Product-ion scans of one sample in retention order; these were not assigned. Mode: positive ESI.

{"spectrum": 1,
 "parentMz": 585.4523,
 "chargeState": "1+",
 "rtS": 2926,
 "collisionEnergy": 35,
 "mz": [567.448,493.456,475.334,511.472,487.342,461.387,529.369,501.446,335.323,473.412,309.198,549.420,215.268,337.291,341.379,515.434,447.384,333.307,395.395,423.257,369.392,351.335,353.325,349.326,213.168,381.437,503.460,433.330,397.379,185.193,269.257,313.291,283.312,371.308,391.227,307.371],
 "intensity": [100,70,32,32,14,10,10,10,9,9,9,8,7,7,7,7,7,7,6,6,6,6,6,5,5,5,5,5,5,5,5,5,5,5,5,5]}

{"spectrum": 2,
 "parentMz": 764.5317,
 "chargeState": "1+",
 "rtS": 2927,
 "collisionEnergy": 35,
 "mz": [585.409,567.372,335.339,729.297,493.486,666.497,333.250,503.416,693.300,289.311,683.749,404.948,515.325,539.545,722.662,231.089,419.002,313.205,307.368,369.208,461.511,271.225,279.340,447.419,711.522,317.252,319.371,623.404,437.684,620.051,720.581,500.856,484.201,718.269,467.738,508.174],
 "intensity": [100,18,18,17,8,7,5,5,4,4,4,4,4,4,3,3,3,3,3,3,3,3,3,2,2,2,2,2,2,2,2,2,2,2,2,2]}

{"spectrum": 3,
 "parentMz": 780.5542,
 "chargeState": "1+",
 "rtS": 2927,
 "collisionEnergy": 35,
 "mz": [586.509,501.957,587.492,720.390,639.421,518.454,500.085,494.543,549.278,763.677,697.584,312.163,597.458,307.782,519.577,568.976,466.849,520.369,502.652,319.242,762.906,748.307,364.058,396.226,257.073,425.175,550.575,721.448,500.732,346.303,698.532,417.172,309.295,680.109,261.748,459.196],
 "intensity": [100,93,56,43,37,29,29,29,27,23,19,17,17,17,17,16,16,15,15,14,13,12,12,12,11,11,10,10,10,10,9,9,9,8,8,7]}

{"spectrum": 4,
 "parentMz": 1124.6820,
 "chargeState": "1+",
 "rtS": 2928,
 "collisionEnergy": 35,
 "mz": [1066.535,1065.489,1106.581,1105.579,995.524,1067.545,994.478,1038.552,864.419,1037.561,863.395,1096.700,1095.614,949.550,1062.686,1061.710,1107.684,948.568,898.388,899.519,882.659,881.620,768.372,1022.543],
 "intensity": [100,73,27,16,8,7,7,7,4,4,3,3,2,2,2,2,2,2,1,1,1,1,1,1]}

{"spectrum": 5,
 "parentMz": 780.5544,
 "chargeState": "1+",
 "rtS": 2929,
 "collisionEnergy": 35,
 "mz": [586.515,518.370,639.297,568.285,335.389,500.099,720.279,520.356,697.305,391.261,721.317,434.420,502.329,495.044,672.171,728.456,585.795,569.241,663.082,501.273,462.231,477.577,597.424,473.375,617.701,557.978,680.568,584.954,555.034,637.505,534.038,519.157,290.280,693.703,336.416,378.966],
 "intensity": [100,89,69,59,56,47,44,41,41,32,29,27,27,25,25,21,20,20,20,20,19,19,19,17,17,15,15,15,15,15,14,14,14,12,12,11]}

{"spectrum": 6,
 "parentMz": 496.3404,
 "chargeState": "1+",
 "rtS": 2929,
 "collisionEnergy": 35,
 "mz": [478.295,184.060,419.263],
 "intensity": [100,43,2]}

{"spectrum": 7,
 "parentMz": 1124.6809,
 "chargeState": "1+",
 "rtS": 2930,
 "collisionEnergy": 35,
 "mz": [1066.549,1065.548,1106.534,1105.584,994.565,995.620,1038.594,1067.544,1037.583,863.416,1095.563,1096.536,864.411,948.527,949.606,1062.646,898.589,1061.653,1107.683,912.667,881.463,967.610,899.512,767.425,1078.561,882.527],
 "intensity": [100,98,28,23,10,8,6,6,5,4,4,4,3,2,2,2,2,2,2,1,1,1,1,1,1,1]}

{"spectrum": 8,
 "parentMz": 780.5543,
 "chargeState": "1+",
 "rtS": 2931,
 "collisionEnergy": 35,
 "mz": [720.382,586.588,500.443,585.680,567.874,520.400,518.238,502.357,501.408,639.076,464.200,697.407,487.336,597.645,488.524,572.092,310.348,504.476,681.421,516.589,419.483,429.653,577.773,353.822,308.229,596.248,717.573,521.269,491.355,375.287,367.859,319.273,299.375,495.863,531.920,587.428],
 "intensity": [100,73,60,47,42,42,39,39,38,37,36,35,34,29,28,26,22,21,20,17,17,17,16,15,15,13,13,13,12,12,12,11,11,11,10,10]}

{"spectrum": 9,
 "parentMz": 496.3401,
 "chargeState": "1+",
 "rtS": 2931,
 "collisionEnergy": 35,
 "mz": [478.325,184.096,419.187],
 "intensity": [100,43,2]}

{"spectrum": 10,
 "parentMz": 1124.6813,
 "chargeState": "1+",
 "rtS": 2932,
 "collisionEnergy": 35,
 "mz": [1066.562,1106.601,1065.719,995.538,1067.479,1038.495,864.518,1096.596,1105.832,1062.720,949.515,994.440,899.531,863.413,1107.659,857.448],
 "intensity": [100,23,22,9,9,7,4,4,4,3,2,2,2,2,2,1]}

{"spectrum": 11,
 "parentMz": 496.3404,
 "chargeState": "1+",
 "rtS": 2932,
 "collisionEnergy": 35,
 "mz": [478.330,184.176],
 "intensity": [100,44]}

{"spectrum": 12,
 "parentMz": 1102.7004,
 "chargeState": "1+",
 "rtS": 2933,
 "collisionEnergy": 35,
 "mz": [666.387,665.242,648.235,1084.548,1044.317,647.276,485.217,486.179,487.194,892.413,1083.939,339.079,989.318,893.381,505.379,607.169,608.339,392.356,971.593,620.208,633.162,340.135,860.397,874.746,746.466,970.593,835.205,875.503,504.326,536.412,372.334,1073.518,1074.536,515.077,858.366,598.291],
 "intensity": [100,78,35,33,26,21,18,17,10,10,8,7,5,5,5,5,4,4,4,4,4,4,3,3,3,3,3,3,3,3,3,3,2,2,2,2]}

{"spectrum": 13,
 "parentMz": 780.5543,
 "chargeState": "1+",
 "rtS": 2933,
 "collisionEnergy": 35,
 "mz": [697.367,720.424,500.430,721.588,639.572,553.397,483.442,520.203,568.379,587.475,502.421,308.146,699.839,528.225,586.751,518.203,336.163,512.263,597.476,665.073,555.996,489.316,309.232,457.499,585.556,505.533,324.075,698.031,448.713,682.408,393.269,415.498,436.465,488.225,382.983,481.179],
 "intensity": [100,64,40,35,33,31,21,20,19,19,17,17,15,14,14,12,12,12,12,12,10,10,9,9,9,9,8,8,8,8,8,7,7,7,7,7]}

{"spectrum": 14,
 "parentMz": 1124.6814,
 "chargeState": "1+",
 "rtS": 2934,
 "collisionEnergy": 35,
 "mz": [1066.534,1065.539,1106.601,1105.597,995.491,1067.498,1038.530,994.502,1037.547,1096.720,864.499,863.405,1095.544,1062.640,898.415,1107.672,949.564,899.387,948.632,967.612,768.441,882.444],
 "intensity": [100,63,24,15,9,7,6,5,4,4,3,3,2,2,2,2,2,1,1,1,1,1]}

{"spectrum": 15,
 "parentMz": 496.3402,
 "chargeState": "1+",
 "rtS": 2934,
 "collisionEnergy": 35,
 "mz": [478.264,184.209,419.298],
 "intensity": [100,41,1]}

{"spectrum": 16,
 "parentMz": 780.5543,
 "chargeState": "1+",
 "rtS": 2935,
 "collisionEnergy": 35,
 "mz": [502.289,721.268,500.207,639.588,720.344,279.268,762.296,267.304,559.846,518.452,494.558,596.576,501.455,697.414,540.215,475.100,469.214,680.330,507.292,305.373,527.459,453.317,586.162,558.482,536.410,257.284,525.018,675.467,585.549,336.370,618.293,424.372,668.105,545.117,417.218,508.440],
 "intensity": [100,95,84,67,56,50,46,43,40,40,40,38,33,32,29,28,26,24,20,18,18,16,16,15,14,14,13,11,11,10,10,9,9,9,8,8]}

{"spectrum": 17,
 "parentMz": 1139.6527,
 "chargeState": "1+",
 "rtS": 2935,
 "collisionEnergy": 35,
 "mz": [1081.528,1121.524,1082.500,1053.463,1010.538,1122.625,914.379,879.378,1111.672,1037.583],
 "intensity": [100,41,9,6,5,3,2,2,2,1]}

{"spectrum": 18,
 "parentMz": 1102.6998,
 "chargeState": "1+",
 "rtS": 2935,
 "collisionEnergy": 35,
 "mz": [666.197,665.198,1084.579,647.266,485.253,648.361,486.195,1044.396,608.281,607.257,1083.547,339.157,892.335,1043.488,893.358,633.190,971.339,514.163,372.265,391.216,989.412,632.253,504.131,487.108,891.374,1074.358,746.229,1073.435,357.272,505.211,970.426,834.173,599.133,875.406,535.176,859.400],
 "intensity": [100,94,41,31,28,27,22,20,17,13,11,10,10,8,7,6,6,5,5,5,5,5,5,4,4,4,4,4,4,3,3,3,3,3,3,3]}

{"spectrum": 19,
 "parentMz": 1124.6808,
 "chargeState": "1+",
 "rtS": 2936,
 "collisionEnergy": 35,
 "mz": [1066.549,1065.559,1106.545,1105.498,995.531,1038.583,994.533,1067.573,1037.529,864.446,1096.524,863.389,1095.436,949.688,1107.619,899.471,898.513,948.731,882.524,1062.548],
 "intensity": [100,58,28,13,8,7,6,6,4,4,3,3,2,2,2,2,1,1,1,1]}

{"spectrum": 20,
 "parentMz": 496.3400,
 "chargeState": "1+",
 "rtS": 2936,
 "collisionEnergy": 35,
 "mz": [478.337,184.090],
 "intensity": [100,43]}

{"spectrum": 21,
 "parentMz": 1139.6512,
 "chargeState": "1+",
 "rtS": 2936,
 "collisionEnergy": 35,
 "mz": [1081.481,1121.508,1082.479,1010.438,1053.480,1122.531,1111.457,879.418,914.484,1077.594],
 "intensity": [100,40,10,6,5,4,3,2,2,1]}

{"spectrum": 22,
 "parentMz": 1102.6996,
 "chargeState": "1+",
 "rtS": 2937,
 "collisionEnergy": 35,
 "mz": [666.291,665.214,1084.619,648.363,647.264,485.358,1044.370,486.270,339.205,608.301,971.248,892.240,607.355,893.346,1083.805,504.235,989.266,834.236,632.243,391.204,487.268,874.193,620.257,505.266,860.377,372.241,746.160,392.149,835.330,514.148,713.528,817.681,599.517,515.217,536.203,340.099],
 "intensity": [100,72,38,37,27,26,24,23,17,15,13,13,11,8,6,5,5,4,4,4,4,4,4,4,3,3,3,3,3,3,3,3,3,2,2,2]}

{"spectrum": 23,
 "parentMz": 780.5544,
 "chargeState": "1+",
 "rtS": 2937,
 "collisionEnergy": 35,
 "mz": [500.257,697.412,639.492,502.476,586.475,635.817,501.450,720.418,721.368,762.824,620.653,681.349,596.966,682.425,517.206,422.326,677.198,577.512,709.558,456.366,520.457,518.041,679.296,467.474,641.833,338.387,535.173,549.252,585.400,617.402,587.340,582.208,249.291,755.507,285.239,596.266],
 "intensity": [100,92,77,76,69,62,58,58,43,31,30,27,27,26,23,23,21,20,19,18,17,16,16,16,16,15,15,14,14,14,13,12,12,11,11,11]}

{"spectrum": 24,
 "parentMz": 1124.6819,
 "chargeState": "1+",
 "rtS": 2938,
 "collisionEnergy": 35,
 "mz": [1066.552,1065.556,1106.603,1105.640,995.521,1067.539,1038.467,1096.572,864.443,994.403,1062.657,1037.489,899.439,863.387,949.612,948.637,1095.714,768.344,881.500,1107.663,898.381,912.576],
 "intensity": [100,36,23,10,7,6,5,4,3,3,3,2,2,2,2,2,1,1,1,1,1,1]}

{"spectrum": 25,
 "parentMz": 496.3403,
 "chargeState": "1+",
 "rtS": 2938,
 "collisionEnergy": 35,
 "mz": [478.319,184.135,419.214],
 "intensity": [100,45,1]}

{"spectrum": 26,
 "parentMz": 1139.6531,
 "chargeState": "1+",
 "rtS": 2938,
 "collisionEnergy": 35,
 "mz": [1081.485,1121.483,1082.500,1010.475,1053.486,1122.650,1111.440,879.377,914.394],
 "intensity": [100,38,11,6,5,5,2,2,2]}

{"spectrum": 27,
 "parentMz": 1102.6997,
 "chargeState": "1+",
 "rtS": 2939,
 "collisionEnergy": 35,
 "mz": [665.287,666.287,1084.578,647.211,648.187,485.332,1044.377,486.294,971.463,608.334,391.237,1083.648,989.441,339.152,504.273,1043.477,892.256,607.307,487.232,875.367,893.262,834.380,599.390,874.432,970.518,746.301,891.363,876.362,340.331,1074.228,598.274,860.540,392.265,357.196,731.025,638.344],
 "intensity": [100,94,46,37,32,30,30,26,11,11,11,9,9,8,8,8,7,7,7,6,5,5,4,4,4,4,4,4,4,4,3,3,3,3,3,3]}

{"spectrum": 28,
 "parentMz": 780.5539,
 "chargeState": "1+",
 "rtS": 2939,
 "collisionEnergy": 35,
 "mz": [500.379,720.594,639.290,502.362,697.401,520.390,762.413,518.357,544.336,755.548,681.822,763.735,682.735,501.547,597.142,587.462,431.196,763.032,586.311,337.372,761.569,721.513,453.344,662.002,596.121,363.339,568.541,464.652,594.646,477.380,380.037,663.188,647.725,492.361,703.694,536.264],
 "intensity": [100,84,76,58,56,36,34,33,28,28,24,23,22,21,20,19,18,17,16,15,15,14,14,14,14,13,13,12,12,11,11,10,10,10,9,9]}

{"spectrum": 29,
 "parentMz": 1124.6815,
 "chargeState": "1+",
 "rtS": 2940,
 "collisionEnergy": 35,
 "mz": [1066.578,1065.639,1106.570,1105.584,995.533,1067.541,1038.596,1096.550,994.519,864.440,1062.474,863.417,949.564,1037.541,1107.680,899.656,967.673,1095.514,1022.532,853.545,898.635],
 "intensity": [100,42,28,8,8,7,6,4,4,4,2,2,2,2,2,2,1,1,1,1,1]}

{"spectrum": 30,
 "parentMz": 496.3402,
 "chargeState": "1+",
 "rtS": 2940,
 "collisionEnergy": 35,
 "mz": [478.300,184.116],
 "intensity": [100,43]}

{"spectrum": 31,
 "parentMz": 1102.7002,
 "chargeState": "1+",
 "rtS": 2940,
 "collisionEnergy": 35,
 "mz": [665.354,666.234,1084.578,647.232,1044.424,648.305,486.142,485.256,1083.613,339.190,607.236,1043.362,892.383,487.068,608.343,971.442,834.386,391.175,893.347,514.260,891.186,989.438,875.137,970.618,537.160,746.298,515.359,372.243,860.353,392.238,873.981,504.392,505.277,745.356,1074.373,599.398],
 "intensity": [100,70,39,30,24,23,21,18,13,11,11,9,8,7,5,5,5,5,4,4,4,4,4,4,4,4,3,3,3,3,3,2,2,2,2,2]}

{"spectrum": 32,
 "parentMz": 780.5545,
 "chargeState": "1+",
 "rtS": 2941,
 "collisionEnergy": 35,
 "mz": [697.416,500.265,720.621,639.374,507.522,502.420,518.411,501.298,721.641,596.243,722.378,597.286,520.309,682.469,552.441,668.692,705.818,570.217,354.295,309.149,762.374,666.279,632.781,494.241,358.349,679.609,763.745,577.529,503.201,586.480,456.037,335.336,567.422,693.912,585.451,379.210],
 "intensity": [100,97,77,58,39,37,33,31,30,29,28,26,22,21,20,18,18,18,16,15,15,13,13,13,12,12,11,11,11,10,10,9,8,8,8,8]}

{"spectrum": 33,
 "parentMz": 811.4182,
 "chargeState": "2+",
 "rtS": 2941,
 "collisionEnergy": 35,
 "mz": [736.514,679.998,1164.436,666.037,737.404,722.589,788.042,1165.482,680.849,1221.483,1065.405,793.175,1222.482,1066.375,727.681,666.875,1166.461,994.303,788.868,793.970,308.257,1223.447,671.211,723.541,995.297,657.431,439.261,456.229,681.578,780.524,728.578,538.265,671.984,555.300,421.187,1358.511],
 "intensity": [100,72,22,21,19,17,17,14,12,11,9,8,7,6,5,5,5,4,4,4,3,3,3,3,3,2,2,2,2,2,2,2,2,2,2,1]}

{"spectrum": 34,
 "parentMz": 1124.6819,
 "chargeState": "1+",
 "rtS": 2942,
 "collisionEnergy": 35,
 "mz": [1066.556,1065.577,1106.546,1105.509,994.532,995.506,1067.630,1038.522,1037.550,864.504,863.350,1095.557,1096.571,949.689,1062.739,1107.532,898.448,948.565,967.463,1061.664,899.500,882.481,768.554,966.600],
 "intensity": [100,87,25,19,8,8,6,6,5,4,3,3,3,2,2,2,2,2,2,2,2,1,1,1]}

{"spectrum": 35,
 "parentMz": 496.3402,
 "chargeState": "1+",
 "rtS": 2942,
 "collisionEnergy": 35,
 "mz": [478.289,184.120],
 "intensity": [100,42]}

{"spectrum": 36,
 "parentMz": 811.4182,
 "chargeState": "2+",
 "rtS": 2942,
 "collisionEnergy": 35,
 "mz": [736.939,736.241,680.461,679.738,722.629,1164.441,788.181,666.499,1165.438,665.774,1221.500,1065.321,1222.489,727.961,793.105,1066.395,794.013,1166.450,723.402,994.398,995.380,789.006,1223.483,308.203,538.228,737.912,780.011,421.277,439.048,727.195,1067.422,609.278,729.015,1136.587,555.206,611.932],
 "intensity": [100,73,70,48,31,29,25,24,22,16,15,13,13,12,11,10,8,7,5,5,5,4,4,4,3,3,3,3,3,2,2,2,2,2,2,2]}

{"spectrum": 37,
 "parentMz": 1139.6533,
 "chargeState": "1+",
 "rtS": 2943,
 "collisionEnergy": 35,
 "mz": [1081.462,1121.491,1082.510,1010.452,1053.460,1122.572,1111.543,879.328,914.507],
 "intensity": [100,38,8,5,4,4,2,1,1]}

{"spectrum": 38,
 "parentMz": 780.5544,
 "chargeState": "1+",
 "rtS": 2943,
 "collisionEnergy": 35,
 "mz": [697.200,721.345,586.324,502.534,639.573,762.689,501.563,520.258,373.241,691.903,500.404,720.342,517.895,680.242,698.324,554.413,597.485,462.210,719.337,605.376,722.575,506.355,668.575,577.314,368.345,476.405,744.617,568.300,319.221,534.326,492.676,535.121,679.347,450.179,706.668,307.263],
 "intensity": [100,93,86,78,76,61,58,37,35,32,31,27,24,22,21,20,20,19,18,17,17,16,15,14,14,13,13,12,12,11,10,10,10,9,8,8]}

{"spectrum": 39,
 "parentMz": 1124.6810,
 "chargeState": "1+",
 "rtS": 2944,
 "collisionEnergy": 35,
 "mz": [1066.574,1065.689,1106.593,1067.645,995.547,1038.639,1105.742,1096.448,864.519,994.518,1062.562,949.580,1107.669,1037.685,967.479,863.397,1078.627,899.478,882.411],
 "intensity": [100,28,26,8,8,6,6,4,4,2,2,2,2,2,2,1,1,1,1]}

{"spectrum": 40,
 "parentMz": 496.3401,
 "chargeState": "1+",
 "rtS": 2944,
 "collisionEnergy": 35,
 "mz": [478.292,184.137,419.404],
 "intensity": [100,40,1]}

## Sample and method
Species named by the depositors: Spinacia oleracea
Mass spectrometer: LTQ-FT (Thermo Fisher Scientific)
Sample: tissue: leaf; organism: Spinacia oleracea; cultivar: Nihon; treatment: no film
Repository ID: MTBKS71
